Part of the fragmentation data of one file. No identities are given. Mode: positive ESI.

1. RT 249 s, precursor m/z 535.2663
m/z 205.846 0.03 | 215.010 0.21 | 261.222 0.02 | 304.249 0.04 | 535.266 1.00

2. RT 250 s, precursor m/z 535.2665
m/z 54.469 0.97 | 58.685 0.90 | 62.108 0.91 | 62.921 0.92 | 73.437 0.81 | 75.420 0.85 | 115.647 0.98 | 187.862 1.00

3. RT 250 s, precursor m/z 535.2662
m/z 175.084 0.07 | 215.001 0.29 | 215.026 0.34 | 230.041 0.08 | 304.272 0.09 | 384.902 0.08 | 411.799 0.08 | 535.267 1.00

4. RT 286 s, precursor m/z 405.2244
m/z 53.015 0.71 | 63.922 0.66 | 73.051 0.77 | 87.974 0.74 | 198.123 0.78 | 221.077 1.00 | 223.752 0.79

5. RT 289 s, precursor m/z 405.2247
m/z 67.374 0.84 | 84.124 0.85 | 104.029 0.92 | 111.095 0.99 | 143.126 0.91 | 148.503 0.86 | 166.340 0.88 | 278.499 1.00

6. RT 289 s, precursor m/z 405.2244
m/z 52.955 0.57 | 221.077 0.96 | 345.410 0.65 | 405.224 1.00

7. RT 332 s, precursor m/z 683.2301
m/z 72.904 0.56 | 82.081 0.55 | 139.057 0.50 | 221.068 1.00 | 395.130 0.58 | 466.985 0.56

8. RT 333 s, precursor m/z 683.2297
m/z 61.998 0.72 | 117.896 0.74 | 167.100 0.74 | 221.077 1.00 | 271.283 0.79 | 371.763 0.72

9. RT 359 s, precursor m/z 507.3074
m/z 63.082 0.78 | 67.511 0.76 | 97.490 0.84 | 99.147 1.00 | 103.521 0.77 | 106.822 0.81 | 152.716 0.85 | 292.597 0.80

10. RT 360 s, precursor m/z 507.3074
m/z 68.038 0.01 | 115.938 0.01 | 216.115 0.01 | 348.283 0.01 | 450.959 0.01 | 507.307 1.00

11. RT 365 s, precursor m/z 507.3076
m/z 79.931 0.03 | 126.061 0.02 | 221.083 0.03 | 507.307 1.00

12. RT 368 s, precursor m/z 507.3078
m/z 82.009 0.09 | 170.202 0.10 | 221.092 0.13 | 507.307 1.00

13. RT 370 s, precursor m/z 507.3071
m/z 78.065 0.03 | 83.049 0.16 | 83.652 0.03 | 96.154 0.04 | 343.585 0.03 | 385.625 0.03 | 507.308 1.00

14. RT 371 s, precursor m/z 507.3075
m/z 55.054 1.00 | 109.863 0.69 | 193.776 0.74 | 195.976 0.69 | 458.363 0.79
